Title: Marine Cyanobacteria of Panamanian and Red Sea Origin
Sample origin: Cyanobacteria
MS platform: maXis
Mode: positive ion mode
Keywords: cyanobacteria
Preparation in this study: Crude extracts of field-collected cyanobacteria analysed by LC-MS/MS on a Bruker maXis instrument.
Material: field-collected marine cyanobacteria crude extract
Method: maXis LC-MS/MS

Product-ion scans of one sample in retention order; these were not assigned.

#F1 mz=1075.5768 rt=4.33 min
371.233 / 52
434.221 / 61
530.292 / 65
535.424 / 78
537.226 / 98
538.264 / 93
538.758 / 73
546.779 / 73
1073.590 / 141
1075.566 / 1000

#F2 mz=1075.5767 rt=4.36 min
525.242 / 49
541.214 / 75
545.767 / 74
546.263 / 51
630.338 / 77
1073.578 / 117
1075.566 / 1000

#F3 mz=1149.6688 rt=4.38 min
143.085 / 75
200.165 / 181
219.114 / 61
228.159 / 234
229.158 / 76
291.169 / 87
370.232 / 1000
371.235 / 187
463.250 / 70
503.249 / 110
520.273 / 91
538.266 / 65
539.281 / 101
668.361 / 60
681.345 / 134
691.406 / 63
747.422 / 58
748.429 / 58
802.478 / 67
810.428 / 60
810.471 / 103
859.482 / 88
908.507 / 172
909.505 / 121
910.511 / 66
1021.582 / 71
1037.588 / 246
1038.603 / 113

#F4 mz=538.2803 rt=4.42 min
107.052 / 19
115.086 / 16
130.087 / 19
134.097 / 33
200.158 / 18
271.120 / 97
280.125 / 151
286.142 / 22
344.654 / 154
345.151 / 76
345.652 / 40
353.660 / 38
354.164 / 17
358.651 / 26
412.157 / 26
415.687 / 21
416.198 / 21
425.193 / 16
429.705 / 20
472.232 / 60
472.737 / 22
481.240 / 28
481.733 / 21
486.225 / 16
529.265 / 105
529.768 / 67
531.274 / 19
538.273 / 1000

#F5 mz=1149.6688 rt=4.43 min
115.086 / 110
143.082 / 49
200.166 / 87
219.114 / 100
220.119 / 50
228.161 / 193
292.170 / 59
370.235 / 1000
371.236 / 218
372.245 / 87
463.255 / 57
503.259 / 48
520.280 / 64
539.282 / 75
540.292 / 45
664.341 / 62
665.337 / 70
668.367 / 75
681.359 / 67
691.411 / 49
747.418 / 53
802.465 / 46
908.511 / 246
909.515 / 163
1037.588 / 201
1038.585 / 115
1039.594 / 80
1149.654 / 293

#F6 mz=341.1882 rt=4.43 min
97.069 / 73
105.074 / 65
128.069 / 66
133.099 / 63
140.103 / 76
143.086 / 157
145.107 / 76
149.103 / 66
167.087 / 50
169.101 / 106
185.093 / 86
189.097 / 69
199.101 / 65
205.064 / 69
213.130 / 77
217.123 / 84
219.140 / 56
231.135 / 92
240.232 / 1000
241.233 / 63
255.138 / 49
257.153 / 91
263.165 / 58
273.185 / 85
275.200 / 93
325.217 / 109
339.213 / 102
339.249 / 134

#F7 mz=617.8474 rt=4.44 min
134.095 / 338
135.096 / 96
148.113 / 926
149.118 / 80
190.171 / 81
191.121 / 91
208.134 / 107
352.222 / 101
378.203 / 92
379.186 / 80
403.256 / 216
417.277 / 89
419.191 / 88
530.232 / 82
542.306 / 212
542.815 / 120
545.326 / 96
549.816 / 284
550.314 / 380
550.809 / 584
551.306 / 181
551.794 / 81
553.288 / 115
598.291 / 84
613.344 / 86
614.353 / 93
615.290 / 95
617.841 / 1000

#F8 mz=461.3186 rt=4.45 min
105.072 / 76
140.103 / 122
140.145 / 182
141.144 / 54
158.117 / 83
160.122 / 81
174.104 / 61
194.187 / 99
195.062 / 76
201.129 / 81
214.147 / 102
229.172 / 82
230.167 / 1000
231.169 / 191
232.162 / 422
233.166 / 95
248.119 / 72
257.120 / 54
299.194 / 61
308.204 / 52
436.742 / 72
458.190 / 51
458.223 / 126
459.267 / 61
461.316 / 935

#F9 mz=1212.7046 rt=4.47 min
98.058 / 96
148.111 / 324
291.169 / 114
352.222 / 247
375.267 / 123
403.257 / 494
404.259 / 74
463.259 / 91
502.263 / 113
518.329 / 110
520.286 / 82
539.283 / 292
540.287 / 76
545.333 / 695
546.333 / 474
547.338 / 112
580.173 / 74
681.347 / 90
792.429 / 82
810.455 / 77
837.503 / 174
865.509 / 81
922.518 / 168
1083.608 / 165
1084.620 / 151
1085.594 / 113
1086.606 / 73
1212.691 / 1000

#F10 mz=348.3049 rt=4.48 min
128.118 / 130
158.094 / 58
212.061 / 72
231.161 / 86
233.133 / 77
240.134 / 88
243.088 / 76
328.231 / 93
328.290 / 70
329.230 / 93
330.238 / 58
332.170 / 84
348.302 / 1000

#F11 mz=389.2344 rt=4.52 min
106.948 / 73
131.087 / 95
135.082 / 75
135.111 / 101
149.024 / 933
150.029 / 70
161.100 / 54
167.032 / 286
185.014 / 73
221.108 / 49
231.144 / 61
241.094 / 70
257.127 / 80
343.162 / 72
346.199 / 67
360.194 / 110
387.181 / 89
387.239 / 85
387.335 / 51
389.230 / 1000

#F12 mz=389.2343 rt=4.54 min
67.098 / 43
113.131 / 50
134.071 / 39
140.107 / 54
149.023 / 1000
149.095 / 38
150.024 / 48
162.073 / 37
165.098 / 37
167.034 / 79
169.097 / 25
175.112 / 37
195.089 / 63
259.166 / 37
295.076 / 29
335.160 / 41
351.200 / 26
360.276 / 37
387.266 / 47
389.229 / 501

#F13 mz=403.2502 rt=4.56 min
71.033 / 23
94.065 / 146
105.071 / 23
106.074 / 36
113.101 / 23
119.061 / 308
120.089 / 22
142.841 / 21
162.063 / 26
174.123 / 23
183.983 / 26
193.070 / 36
195.093 / 562
196.096 / 52
212.118 / 1000
213.120 / 81
220.087 / 119
230.142 / 36
251.167 / 22
257.198 / 40
260.182 / 23
278.075 / 23
286.134 / 27
288.156 / 21
297.141 / 23
313.144 / 139
342.253 / 22
401.228 / 56

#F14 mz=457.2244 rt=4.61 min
103.056 / 47
107.088 / 45
142.060 / 50
146.116 / 43
148.113 / 27
153.126 / 42
171.071 / 33
199.138 / 43
200.096 / 43
344.235 / 28
413.264 / 49
454.281 / 46
457.221 / 1000

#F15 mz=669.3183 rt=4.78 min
148.112 / 93
165.123 / 69
239.062 / 62
254.082 / 49
255.086 / 52
270.104 / 110
289.194 / 54
298.106 / 57
309.105 / 52
326.099 / 67
327.104 / 56
367.125 / 57
368.103 / 61
375.154 / 52
413.261 / 63
425.165 / 165
426.131 / 68
437.126 / 209
437.190 / 50
453.114 / 49
499.180 / 50
515.178 / 60
626.305 / 53
641.321 / 63
650.300 / 48
666.301 / 117
667.300 / 52
669.309 / 1000

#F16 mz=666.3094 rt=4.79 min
148.111 / 210
173.128 / 300
199.127 / 290
224.023 / 310
224.089 / 310
244.203 / 640
263.160 / 220
289.188 / 315
334.229 / 320
379.172 / 265
396.202 / 340
402.268 / 235
413.267 / 315
423.036 / 325
425.174 / 370
426.133 / 445
437.129 / 535
463.293 / 330
555.690 / 320
574.221 / 400
626.298 / 410
629.327 / 275
647.322 / 1000
648.325 / 330
651.263 / 280
663.423 / 225
664.440 / 325
666.302 / 450

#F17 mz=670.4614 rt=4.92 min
114.098 / 46
133.087 / 56
146.096 / 37
148.113 / 1000
149.116 / 133
207.119 / 44
261.196 / 125
262.205 / 35
269.186 / 58
279.122 / 34
289.190 / 238
290.193 / 90
297.245 / 48
323.234 / 53
350.712 / 49
402.272 / 100
403.279 / 53
413.274 / 58
421.179 / 38
437.191 / 45
504.820 / 44
515.354 / 67
516.356 / 77
517.367 / 51
520.391 / 46
546.211 / 49
668.850 / 42
670.455 / 596

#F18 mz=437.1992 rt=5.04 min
105.072 / 377
107.082 / 355
169.049 / 456
249.111 / 312
303.125 / 1000
394.144 / 333
403.239 / 377
435.204 / 304

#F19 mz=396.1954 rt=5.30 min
105.067 / 61
137.135 / 69
149.019 / 67
151.023 / 52
241.000 / 80
310.105 / 72
334.661 / 71
335.154 / 49
353.160 / 108
394.172 / 105
396.193 / 1000

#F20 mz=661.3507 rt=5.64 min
120.084 / 94
123.117 / 123
124.119 / 98
157.070 / 108
157.099 / 157
161.100 / 124
169.096 / 145
185.147 / 122
215.186 / 98
217.083 / 113
237.159 / 99
267.214 / 145
272.236 / 252
275.089 / 94
284.237 / 147
286.099 / 186
295.206 / 155
304.115 / 98
313.114 / 114
330.090 / 94
389.132 / 104
485.178 / 104
539.230 / 166
615.333 / 96
626.329 / 139
633.343 / 118
643.328 / 119
661.343 / 1000

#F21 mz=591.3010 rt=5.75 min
131.048 / 59
134.096 / 50
155.106 / 81
156.075 / 67
168.109 / 75
172.020 / 86
183.104 / 76
199.097 / 84
237.150 / 79
278.058 / 79
291.142 / 74
293.046 / 89
309.997 / 81
359.187 / 79
367.220 / 65
370.661 / 81
380.054 / 77
388.722 / 76
509.286 / 66
515.370 / 54
544.217 / 92
588.334 / 98
589.224 / 61
589.349 / 49
591.294 / 1000

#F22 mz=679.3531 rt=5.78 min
214.122 / 527
324.193 / 919
357.068 / 797
375.215 / 919
523.307 / 595
605.186 / 662
677.359 / 1000

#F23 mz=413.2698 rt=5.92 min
105.073 / 80
107.085 / 81
119.089 / 61
133.067 / 70
152.954 / 90
165.093 / 116
178.012 / 61
189.018 / 120
192.137 / 57
234.115 / 83
278.055 / 88
301.146 / 68
354.877 / 79
398.134 / 80
411.268 / 84
411.339 / 145
413.268 / 1000

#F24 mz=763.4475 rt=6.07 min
346.171 / 117
349.194 / 78
479.257 / 81
500.291 / 85
544.324 / 89
553.320 / 86
555.807 / 82
564.301 / 189
572.317 / 126
572.814 / 130
638.358 / 154
647.367 / 283
647.880 / 110
650.926 / 86
663.372 / 110
688.411 / 157
688.900 / 136
701.418 / 115
701.916 / 142
710.422 / 937
710.925 / 576
711.425 / 337
711.923 / 129
713.430 / 158
713.923 / 130
714.430 / 136
714.935 / 93
763.440 / 1000

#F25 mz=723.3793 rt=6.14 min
108.057 / 43
121.070 / 50
149.134 / 52
149.905 / 41
215.083 / 36
243.121 / 58
255.125 / 47
291.195 / 33
299.132 / 39
307.163 / 38
324.192 / 31
364.696 / 41
372.690 / 43
374.671 / 36
394.712 / 32
413.281 / 38
417.670 / 43
502.329 / 53
508.258 / 63
512.675 / 41
563.850 / 50
696.868 / 43
719.425 / 65
719.939 / 46
720.425 / 92
720.943 / 32
721.467 / 53
723.372 / 1000

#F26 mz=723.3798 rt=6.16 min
137.100 / 71
155.065 / 54
218.165 / 80
279.094 / 72
287.150 / 74
301.153 / 53
306.180 / 78
331.172 / 55
372.194 / 70
464.263 / 51
492.197 / 70
496.778 / 70
530.163 / 71
564.785 / 72
592.816 / 72
632.857 / 69
653.505 / 62
658.784 / 71
669.462 / 54
686.369 / 54
715.364 / 81
717.797 / 74
719.430 / 105
719.938 / 144
720.435 / 54
723.372 / 1000

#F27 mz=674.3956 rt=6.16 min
105.070 / 373
143.088 / 222
171.060 / 148
183.081 / 197
195.079 / 243
283.117 / 134
287.142 / 148
331.160 / 137
467.231 / 211
573.120 / 201
599.389 / 137
620.637 / 172
657.361 / 408
658.369 / 465
670.421 / 134
674.389 / 1000

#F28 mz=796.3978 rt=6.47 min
376.206 / 767
407.177 / 1000
776.422 / 754

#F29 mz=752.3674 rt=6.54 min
107.084 / 63
134.096 / 42
257.191 / 72
317.208 / 50
319.149 / 44
324.190 / 81
361.230 / 119
362.236 / 94
365.202 / 43
366.145 / 45
373.227 / 69
413.255 / 68
458.216 / 52
492.361 / 62
546.298 / 43
623.733 / 54
654.249 / 66
694.818 / 67
752.359 / 1000

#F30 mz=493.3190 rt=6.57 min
105.071 / 28
142.062 / 39
155.069 / 29
156.076 / 35
171.060 / 68
243.121 / 30
327.219 / 41
381.199 / 20
383.152 / 19
401.104 / 32
419.184 / 52
420.180 / 32
442.179 / 30
493.313 / 1000

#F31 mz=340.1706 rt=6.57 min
171.074 / 83
184.097 / 86
191.137 / 92
195.081 / 91
198.109 / 63
208.086 / 75
210.110 / 64
214.969 / 89
227.122 / 60
234.112 / 85
236.130 / 135
237.136 / 253
238.142 / 104
250.143 / 181
251.141 / 56
340.168 / 1000

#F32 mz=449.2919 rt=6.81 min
123.045 / 54
221.142 / 68
251.888 / 67
345.036 / 65
366.146 / 55
407.173 / 71
437.188 / 63
446.352 / 75
447.323 / 43
449.286 / 1000

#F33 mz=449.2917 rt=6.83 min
127.040 / 80
156.079 / 68
249.282 / 77
365.133 / 110
391.329 / 78
415.193 / 77
419.165 / 72
449.286 / 1000

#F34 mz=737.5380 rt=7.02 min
316.262 / 210
317.267 / 57
371.164 / 45
378.103 / 56
380.258 / 1000
381.264 / 366
382.260 / 126
409.210 / 59
413.270 / 54
490.328 / 44
573.777 / 60
734.502 / 55

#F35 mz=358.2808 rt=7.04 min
105.036 / 183
107.084 / 101
121.101 / 63
135.114 / 96
149.134 / 72
151.145 / 64
179.156 / 72
260.182 / 72
294.280 / 1000
295.284 / 227
299.200 / 54
318.032 / 70
338.969 / 77
338.994 / 73
358.279 / 312

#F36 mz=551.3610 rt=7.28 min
128.051 / 61
142.060 / 101
156.077 / 114
170.094 / 60
199.091 / 47
214.114 / 101
287.142 / 46
318.176 / 42
377.190 / 72
389.169 / 61
479.273 / 60
548.366 / 65
549.336 / 181
549.482 / 44
551.353 / 1000

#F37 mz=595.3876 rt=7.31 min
134.091 / 51
138.026 / 42
155.067 / 30
199.096 / 33
200.101 / 26
230.111 / 33
312.892 / 39
327.167 / 24
470.276 / 26
509.259 / 23
510.285 / 42
523.279 / 24
541.233 / 34
549.011 / 34
552.212 / 38
592.236 / 25
593.362 / 46
595.383 / 1000

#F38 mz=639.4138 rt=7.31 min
199.095 / 31
318.223 / 43
402.798 / 42
488.537 / 53
542.233 / 44
633.978 / 47
637.398 / 72
639.406 / 1000

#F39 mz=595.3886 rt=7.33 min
155.064 / 18
156.070 / 15
170.090 / 23
171.065 / 20
186.085 / 22
200.096 / 45
228.128 / 19
243.125 / 17
271.148 / 21
272.153 / 18
310.143 / 22
311.149 / 25
321.215 / 15
331.183 / 19
344.159 / 21
378.199 / 22
414.292 / 14
500.330 / 23
509.274 / 26
510.276 / 35
592.385 / 17
592.535 / 23
593.364 / 29
593.445 / 22
595.380 / 1000

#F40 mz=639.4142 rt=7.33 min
156.101 / 31
199.092 / 23
307.268 / 33
375.191 / 27
413.264 / 32
546.832 / 25
553.298 / 41
637.387 / 39
639.407 / 1000

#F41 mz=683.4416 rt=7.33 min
263.012 / 70
275.074 / 58
413.265 / 66
414.266 / 58
427.193 / 63
664.423 / 44
683.433 / 1000

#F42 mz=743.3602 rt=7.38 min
91.053 / 93
140.052 / 99
163.150 / 213
237.054 / 112
265.048 / 171
277.081 / 96
281.134 / 110
299.137 / 134
309.112 / 111
317.157 / 149
359.163 / 146
377.171 / 172
390.169 / 121
391.184 / 103
509.192 / 98
519.186 / 105
553.233 / 103
554.239 / 136
555.164 / 105
593.227 / 197
594.237 / 103
629.325 / 128
675.298 / 123
676.297 / 110
693.310 / 121
707.325 / 110
725.349 / 203
743.355 / 1000

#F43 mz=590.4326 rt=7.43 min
117.085 / 72
121.064 / 73
133.086 / 148
147.077 / 100
149.098 / 144
237.150 / 72
247.207 / 73
248.218 / 77
291.231 / 149
292.231 / 61
315.180 / 82
334.047 / 74
347.167 / 66
360.215 / 59
392.165 / 87
423.300 / 74
447.262 / 82
448.264 / 116
466.265 / 88
509.279 / 59
513.762 / 76
573.400 / 487
574.403 / 203
575.405 / 110
577.318 / 77
587.426 / 96
588.233 / 67
590.425 / 1000

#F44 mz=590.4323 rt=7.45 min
119.110 / 72
121.064 / 85
133.087 / 130
135.114 / 95
147.081 / 112
149.095 / 77
163.117 / 86
165.089 / 110
177.109 / 109
189.100 / 64
200.102 / 59
240.806 / 56
242.781 / 64
247.206 / 355
248.209 / 126
253.142 / 58
291.232 / 179
292.233 / 69
307.222 / 79
317.259 / 68
323.190 / 77
360.227 / 72
509.271 / 108
523.300 / 64
573.399 / 667
574.399 / 208
587.343 / 78
590.426 / 1000

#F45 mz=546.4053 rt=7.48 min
105.070 / 72
121.066 / 62
133.085 / 169
145.103 / 68
163.152 / 65
165.091 / 110
175.004 / 65
177.111 / 113
186.085 / 69
209.116 / 48
219.174 / 66
221.137 / 87
247.204 / 87
248.209 / 64
253.145 / 58
275.063 / 47
283.041 / 69
285.180 / 69
291.235 / 99
315.185 / 64
351.365 / 53
403.238 / 207
404.239 / 84
465.250 / 90
529.372 / 786
529.529 / 62
530.374 / 252
546.399 / 1000

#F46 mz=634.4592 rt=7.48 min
121.063 / 128
131.068 / 44
133.088 / 41
147.079 / 84
165.097 / 48
177.059 / 62
177.115 / 39
209.123 / 50
222.153 / 56
247.207 / 122
247.236 / 69
248.203 / 44
291.231 / 167
293.232 / 45
309.192 / 43
348.195 / 43
491.280 / 105
553.300 / 40
575.259 / 69
602.145 / 61
617.425 / 201
617.508 / 38
618.426 / 241
632.808 / 61
634.454 / 1000

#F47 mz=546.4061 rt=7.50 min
131.844 / 62
133.087 / 142
135.095 / 58
163.154 / 61
165.092 / 55
177.115 / 78
191.110 / 80
209.111 / 73
221.135 / 54
247.205 / 181
248.210 / 155
253.147 / 58
273.237 / 59
287.147 / 77
289.251 / 60
291.229 / 141
300.159 / 60
315.175 / 95
335.260 / 106
352.211 / 71
403.235 / 243
404.233 / 67
423.308 / 76
465.236 / 59
467.153 / 66
529.372 / 1000
530.373 / 376
531.378 / 75

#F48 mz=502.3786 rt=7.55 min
133.086 / 90
147.079 / 110
152.018 / 120
155.068 / 138
165.090 / 142
171.064 / 135
177.114 / 353
197.167 / 114
209.119 / 133
221.133 / 110
247.204 / 350
259.116 / 86
287.142 / 107
291.229 / 323
306.681 / 99
359.206 / 413
360.210 / 125
379.158 / 95
415.185 / 99
421.204 / 142
435.199 / 88
438.198 / 144
459.327 / 400
460.328 / 148
485.348 / 1000
486.348 / 303
487.359 / 133
502.377 / 501

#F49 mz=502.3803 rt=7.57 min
121.068 / 306
148.086 / 89
149.095 / 84
177.111 / 101
201.130 / 86
218.168 / 90
247.204 / 173
249.216 / 102
271.151 / 111
291.233 / 275
301.143 / 132
324.208 / 84
359.202 / 494
360.215 / 148
381.192 / 93
393.204 / 90
399.175 / 95
407.206 / 71
414.886 / 101
422.435 / 84
433.193 / 73
434.196 / 86
437.176 / 71
456.211 / 75
457.222 / 89
459.326 / 192
485.348 / 1000
486.347 / 216

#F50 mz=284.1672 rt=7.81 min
97.103 / 41
112.030 / 37
126.045 / 37
152.059 / 66
157.975 / 39
161.065 / 132
163.029 / 64
189.046 / 52
217.036 / 39
233.071 / 111
251.080 / 100
277.097 / 81
284.164 / 1000

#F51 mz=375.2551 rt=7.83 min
336.191 / 737
342.081 / 1000
373.206 / 702
373.347 / 790
